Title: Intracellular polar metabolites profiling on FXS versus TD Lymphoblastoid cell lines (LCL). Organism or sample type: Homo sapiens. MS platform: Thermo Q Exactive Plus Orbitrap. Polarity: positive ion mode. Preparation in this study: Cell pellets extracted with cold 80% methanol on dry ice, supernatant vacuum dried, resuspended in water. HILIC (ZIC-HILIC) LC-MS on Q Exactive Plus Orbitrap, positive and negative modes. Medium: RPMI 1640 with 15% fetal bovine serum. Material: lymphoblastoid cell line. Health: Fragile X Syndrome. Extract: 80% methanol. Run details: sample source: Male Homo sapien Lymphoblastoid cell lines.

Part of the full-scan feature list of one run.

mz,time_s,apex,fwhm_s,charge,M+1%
158.081,594,3.6e4,16,-,-
73.085,594,2.8e4,22,-,-
146.092,594,2.7e4,12,-,-
584.088,596,2.6e5,12,1,18
137.059,596,8.5e4,30,-,-
589.044,596,6.5e4,13,-,-
175.082,596,4.2e4,13,-,-
125.082,596,3.6e4,48,-,-
177.127,596,3.0e4,19,-,-
101.060,596,3.0e4,14,-,-
213.138,596,2.8e4,13,-,-
247.094,597,3.5e4,17,-,-
266.088,597,2.9e4,10,-,-
823.427,597,2.9e4,17,3,223
300.216,597,2.8e4,7,-,-
190.159,597,2.4e4,15,-,-
103.062,599,6.8e4,30,-,-
198.112,599,3.3e4,96,-,-
212.164,599,3.2e4,17,-,-
135.117,599,2.8e4,19,-,-
134.097,599,2.3e4,17,-,-
260.197,600,2.9e5,17,1,13
319.113,600,6.1e4,9,-,-
364.171,600,5.9e4,9,-,-
426.991,600,4.5e4,12,-,-
191.066,600,4.0e4,9,-,-
291.130,602,2.9e5,10,-,-
706.081,602,1.8e5,20,-,-
618.448,602,7.6e4,12,-,-
706.655,602,7.6e4,19,-,-
366.096,602,4.0e4,7,-,-
195.005,602,3.5e4,15,-,-
261.131,602,2.9e4,13,-,-
139.098,602,2.8e4,20,-,-
224.164,602,2.8e4,30,-,-
182.118,602,2.4e4,36,-,-
617.947,603,3.1e5,17,-,-
618.073,603,2.9e5,16,-,-
618.198,603,2.4e5,17,-,-
706.225,603,2.1e5,17,-,-
706.368,603,1.5e5,15,-,-
706.511,603,1.2e5,10,-,-
617.697,603,1.1e5,10,-,-
364.065,603,8.2e4,12,-,-
205.154,603,8.0e4,17,-,-
823.594,603,6.5e4,25,-,-
268.104,603,5.8e4,44,-,-
747.907,603,5.6e4,30,-,-
618.574,603,4.7e4,22,-,-
162.091,603,3.7e4,35,-,-
153.102,603,3.0e4,10,-,-
122.071,605,2.2e5,42,-,-
705.938,605,1.7e5,13,-,-
144.048,605,7.1e4,32,-,-
705.795,605,6.6e4,13,-,-
250.093,605,4.8e4,67,-,-
823.928,605,4.6e4,15,-,-
232.083,605,4.5e4,23,-,-
134.045,605,3.6e4,23,-,-
147.113,605,2.8e4,36,-,-
617.822,606,2.6e5,16,2,72
261.037,606,8.0e4,10,-,-
236.149,606,3.7e4,17,-,-
200.128,607,8.7e4,54,-,-
122.060,607,3.1e4,7,-,-
250.051,607,2.8e4,9,-,-
529.986,609,1.6e5,28,-,-
375.114,609,5.8e4,9,-,-
551.968,609,4.0e4,26,-,-
101.060,609,3.7e4,34,-,-
283.019,609,3.4e4,7,-,-
173.128,609,3.1e4,22,-,-
87.056,609,3.0e4,22,-,-
744.082,610,1.8e5,12,1,26
373.911,610,3.6e4,35,-,-
176.092,610,3.2e4,9,-,-
305.098,612,1.1e5,13,-,-
414.884,612,5.8e4,38,-,-
124.044,612,3.1e4,13,-,-
200.201,612,2.5e4,7,-,-
350.155,613,1.6e5,12,-,-
372.545,613,3.8e4,12,-,-
125.096,613,3.0e4,31,-,-
74.072,613,2.7e4,13,-,-
123.092,613,2.6e4,29,-,-
281.939,613,2.2e4,7,-,-
188.128,615,3.1e4,15,-,-
131.165,615,2.8e4,28,-,-
277.103,616,1.4e5,12,-,-
417.376,616,3.4e4,29,-,-
228.196,616,3.4e4,87,-,-
198.149,616,3.0e4,20,-,-
221.186,618,1.5e5,92,-,-
380.857,618,3.3e4,23,-,-
123.117,618,2.6e4,31,-,-
177.127,618,2.6e4,10,-,-
290.269,618,2.5e4,26,-,-
200.143,618,2.5e4,9,-,-
174.087,618,2.5e4,9,-,-
188.092,618,2.3e4,15,-,-
357.933,619,1.1e5,44,-,-
404.025,619,1.0e5,15,-,-
183.975,619,7.6e4,41,-,-
205.004,619,3.4e4,50,-,-
160.133,619,2.5e4,25,-,-
134.118,621,7.3e4,29,-,-
217.105,621,6.2e4,39,-,-
322.965,621,4.2e4,35,-,-
396.140,621,4.0e4,9,-,-
316.961,621,3.4e4,34,-,-
382.865,621,3.3e4,12,-,-
240.925,621,3.2e4,34,-,-
151.087,621,3.1e4,20,-,-
226.122,621,2.4e4,20,-,-
300.983,622,1.2e5,47,-,-
458.848,622,5.3e4,26,-,-
330.073,622,4.4e4,44,-,-
147.984,622,3.9e4,19,-,-
138.128,622,2.3e4,16,-,-
142.948,623,3.0e5,44,-,-
262.907,623,1.2e5,39,-,-
336.140,623,8.9e4,10,-,-
436.866,623,4.9e4,38,-,-
182.118,623,2.8e4,19,-,-
526.431,623,2.5e4,15,-,-
302.196,623,2.5e4,15,-,-
379.915,625,7.9e4,41,-,-
484.276,625,4.6e4,19,-,-
221.017,625,3.7e4,31,-,-
134.045,625,3.0e4,6,-,-
146.092,625,2.8e4,23,-,-
175.144,626,1.1e5,20,-,-
78.881,626,1.1e5,9,-,-
291.082,626,5.2e4,10,-,-
290.146,626,4.5e4,10,-,-
126.128,626,2.7e4,22,-,-
78.897,628,1.0e5,9,-,-
994.305,628,7.9e4,19,-,-
212.106,628,5.6e4,19,-,-
138.066,628,3.9e4,35,-,-
831.918,628,3.3e4,13,-,-
103.095,628,3.1e4,19,-,-
135.117,628,2.7e4,23,-,-
278.881,628,2.5e4,16,-,-
828.756,629,3.2e5,19,-,-
710.793,629,1.4e5,16,-,-
621.945,629,9.7e4,15,-,-
78.865,629,9.4e4,12,-,-
78.929,629,4.7e4,19,-,-
703.645,629,4.3e4,13,-,-
78.849,629,3.6e4,16,-,-
122.097,629,2.9e4,29,-,-
993.504,631,2.7e5,20,1,16
203.007,631,2.3e5,94,-,-
993.905,631,2.2e5,20,-,-
622.069,631,5.9e4,19,-,-
703.786,631,4.0e4,16,-,-
91.991,631,3.8e4,22,-,-
303.921,631,3.6e4,28,-,-
223.954,631,3.2e4,19,-,-
158.922,631,3.1e4,28,-,-
401.897,631,2.8e4,13,-,-
211.133,631,2.5e4,20,-,-
993.303,632,1.9e5,23,-,-
993.103,632,7.6e4,15,-,-
707.503,632,4.8e4,13,-,-
92.046,632,4.1e4,15,-,-
143.081,632,3.4e4,48,-,-
297.242,632,3.0e4,36,-,-
223.180,632,2.8e4,9,-,-
92.065,632,2.6e4,12,-,-
360.150,632,2.4e4,10,-,-
710.650,634,2.5e5,23,-,-
621.819,634,1.9e5,17,-,-
78.913,634,7.7e4,19,-,-
92.009,634,6.0e4,20,-,-
829.255,634,5.9e4,15,-,-
250.051,634,5.8e4,23,-,-
92.028,634,5.4e4,20,-,-
701.641,634,4.8e4,13,-,-
832.085,634,4.0e4,12,-,-
707.213,634,3.6e4,15,-,-
217.950,634,2.8e4,29,-,-
297.916,634,2.6e4,16,-,-
994.105,635,1.4e5,23,-,-
238.038,635,4.8e4,10,-,-
701.496,635,4.5e4,9,-,-
184.170,635,3.0e4,9,-,-
102.055,635,2.2e4,7,-,-
993.705,637,2.7e5,23,-,-
242.999,637,4.4e4,38,-,-
74.099,637,3.7e4,19,-,-
225.196,637,3.6e4,35,-,-
828.923,638,1.3e5,23,-,-
82.014,638,3.5e4,18,-,-
143.048,638,2.8e4,10,-,-
445.160,638,2.5e4,16,-,-
621.067,640,2.9e5,17,-,-
712.218,640,1.3e5,19,-,-
711.077,640,4.5e4,13,-,-
383.217,640,3.0e4,48,-,-
437.346,640,2.4e4,9,-,-
365.105,641,1.6e5,47,-,-
270.148,641,3.4e4,31,-,-
313.175,641,3.1e4,47,-,-
130.154,642,4.5e4,10,-,-
228.196,642,2.7e4,32,-,-
133.086,642,2.5e4,10,-,-
152.082,642,2.3e4,15,-,-
635.142,644,1.5e5,12,1,23
712.076,644,9.6e4,12,-,-
248.076,644,7.0e4,12,-,-
590.089,644,5.0e4,12,-,-
89.108,644,3.6e4,44,-,-
147.055,644,3.1e4,22,-,-
712.362,645,1.1e5,9,-,-
307.083,647,2.5e5,12,2,19
712.505,647,1.0e5,17,-,-
669.078,647,8.8e4,12,1,39
623.443,647,7.3e4,12,-,-
176.092,647,2.8e4,23,-,-
263.087,648,7.0e4,12,-,-
604.921,648,4.5e4,19,-,-
310.086,648,3.1e4,10,-,-
177.127,648,3.0e4,16,-,-
105.074,648,2.4e4,12,-,-
171.157,648,2.3e4,16,-,-
215.094,650,3.9e4,71,-,-
153.102,650,3.1e4,52,-,-
236.164,650,3.0e4,19,-,-
526.431,650,2.7e4,26,-,-
547.971,651,2.6e5,16,1,25
217.105,651,1.2e5,4,-,-
107.061,651,1.1e5,6,-,-
289.162,651,9.5e4,4,-,-
284.206,651,8.7e4,19,-,-
530.033,651,8.3e4,19,-,-
506.944,651,7.1e4,15,-,-
389.184,651,6.0e4,19,-,-
712.649,651,5.9e4,25,-,-
212.087,651,5.4e4,66,-,-
104.111,651,4.6e4,25,-,-
249.072,651,4.3e4,9,-,-
300.974,651,4.1e4,12,-,-
159.100,651,3.5e4,10,-,-
524.955,651,2.9e4,7,-,-
162.091,651,2.8e4,23,-,-
198.112,651,2.8e4,16,-,-
216.123,651,2.7e4,36,-,-
506.960,653,1.8e5,17,-,-
523.971,653,7.7e4,16,-,-
130.154,653,6.1e4,10,-,-
244.023,653,5.6e4,15,-,-
202.997,653,4.0e4,10,-,-
302.196,653,2.3e4,7,-,-
164.128,654,1.3e5,22,-,-
142.939,654,8.3e4,15,-,-
195.088,654,3.7e4,74,-,-
105.104,654,3.3e4,17,-,-
200.164,654,3.3e4,15,-,-
438.378,654,3.2e4,45,-,-
626.904,654,3.1e4,15,-,-
124.035,654,2.5e4,16,-,-
444.031,656,1.4e5,36,-,-
124.043,656,3.7e4,143,-,-
358.233,656,3.6e4,80,-,-
166.014,656,3.5e4,7,-,-
139.075,656,2.7e4,36,-,-
288.253,656,2.7e4,22,-,-
109.065,656,2.7e4,19,-,-
212.105,657,6.5e4,10,-,-
183.965,657,6.3e4,12,-,-
528.941,657,5.6e4,22,-,-
228.123,657,2.9e4,17,-,-
123.117,657,2.5e4,25,-,-
360.149,657,2.1e4,17,-,-
81.070,658,3.3e4,58,-,-
159.116,658,2.5e4,12,-,-
429.278,660,2.6e4,7,-,-
190.159,660,2.4e4,19,-,-
324.217,660,2.4e4,12,-,-
130.154,661,5.5e4,7,-,-
357.933,661,3.1e4,9,-,-
179.126,661,2.4e4,15,-,-
104.104,663,5.5e4,16,-,-
176.143,663,3.9e4,13,-,-
122.097,663,3.9e4,22,-,-
187.108,663,3.6e4,22,-,-
170.092,663,3.2e4,38,-,-
147.984,663,2.8e4,31,-,-
270.148,663,2.6e4,28,-,-
222.149,663,2.4e4,7,-,-
243.185,663,2.3e4,15,-,-
214.253,664,3.4e4,64,-,-
290.269,664,3.2e4,32,-,-
330.073,664,2.9e4,38,-,-
244.190,664,2.5e4,36,-,-
117.066,664,2.4e4,28,-,-
297.056,666,8.2e4,13,-,-
322.992,666,8.0e4,18,-,-
236.998,666,6.0e4,15,-,-
226.122,666,3.2e4,35,-,-
110.097,666,3.1e4,53,-,-
354.006,666,2.9e4,9,-,-
152.100,666,2.3e4,9,-,-
362.985,667,6.5e4,19,-,-
331.007,667,4.4e4,9,-,-
341.003,669,1.0e5,19,-,-
256.030,669,3.6e4,10,-,-
109.065,669,2.5e4,19,-,-
505.976,670,6.7e4,19,-,-
505.959,670,6.4e4,15,-,-
384.967,670,4.9e4,22,-,-
190.126,670,3.1e4,28,-,-
160.133,670,2.3e4,12,-,-
606.084,672,9.7e4,13,-,-
212.105,672,5.5e4,12,-,-
546.987,672,4.1e4,10,-,-
527.942,672,3.4e4,13,-,-
212.164,672,3.2e4,89,-,-
177.127,672,3.1e4,55,-,-
184.169,672,2.9e4,32,-,-
529.049,672,2.9e4,6,-,-
223.180,672,2.6e4,42,-,-
211.133,672,2.6e4,9,-,-
103.095,673,3.4e4,28,-,-
140.143,673,3.3e4,28,-,-
105.034,673,3.0e4,48,-,-
105.104,675,2.7e4,15,-,-
156.158,675,2.6e4,13,-,-
224.128,676,4.1e4,83,-,-
91.030,676,3.8e4,37,-,-
246.242,676,3.4e4,13,-,-
204.007,676,3.0e4,7,-,-
171.138,676,2.9e4,69,-,-
112.095,676,2.6e4,15,-,-
322.965,677,3.7e4,48,-,-
147.055,677,3.2e4,60,-,-
241.179,677,3.0e4,18,-,-
112.040,677,2.7e4,39,-,-
429.278,677,2.7e4,10,-,-
156.042,679,1.2e5,19,-,-
103.956,679,3.5e4,89,-,-
212.128,679,3.1e4,28,-,-
148.112,679,2.9e4,13,-,-
74.099,679,2.6e4,16,-,-
73.085,679,2.5e4,25,-,-
175.090,679,2.2e4,12,-,-
74.072,680,3.9e4,35,-,-
158.081,680,3.6e4,73,-,-
184.133,680,3.1e4,38,-,-
236.164,680,2.8e4,18,-,-
389.345,680,2.7e4,16,-,-
223.169,680,2.5e4,7,-,-
137.059,680,2.5e4,13,-,-
158.922,682,3.4e4,32,-,-
200.201,682,3.2e4,34,-,-
280.162,682,2.9e4,41,-,-
211.133,682,2.6e4,26,-,-
306.093,683,6.8e4,10,-,-
437.345,683,2.9e4,41,-,-
236.149,683,2.6e4,12,-,-
526.431,683,2.5e4,10,-,-
152.082,683,2.0e4,9,-,-
300.201,685,3.3e4,28,-,-
123.092,685,3.1e4,38,-,-
218.211,686,4.1e4,366,-,-
123.117,686,3.1e4,42,-,-
228.196,686,3.1e4,28,-,-
198.017,686,2.9e4,50,-,-
190.126,686,2.8e4,34,-,-
75.094,686,2.3e4,20,-,-
130.167,686,2.2e4,12,-,-
182.118,688,3.7e4,60,-,-
281.938,688,2.7e4,25,-,-
214.647,689,3.6e4,20,-,-
177.087,689,3.3e4,16,-,-
357.933,689,3.3e4,29,-,-
144.065,689,3.0e4,86,-,-
88.096,689,2.9e4,26,-,-
137.096,689,2.8e4,10,-,-
303.921,691,4.5e4,167,-,-
112.040,691,3.3e4,9,-,-
184.170,691,2.7e4,9,-,-
126.103,691,2.4e4,12,-,-
146.092,691,2.3e4,9,-,-
369.249,692,1.7e5,23,-,-
130.164,692,6.5e4,22,-,-
252.144,692,3.7e4,104,-,-
227.164,692,3.4e4,32,-,-
286.958,692,2.0e4,13,-,-
115.087,694,2.8e5,26,-,-
185.128,694,1.0e5,19,-,-
183.975,694,6.1e4,79,-,-
207.138,694,3.2e4,58,-,-
208.133,694,2.9e4,50,-,-
288.253,694,2.9e4,38,-,-
220.206,694,2.2e4,18,-,-
262.907,695,7.1e4,50,-,-
424.102,695,6.2e4,12,-,-
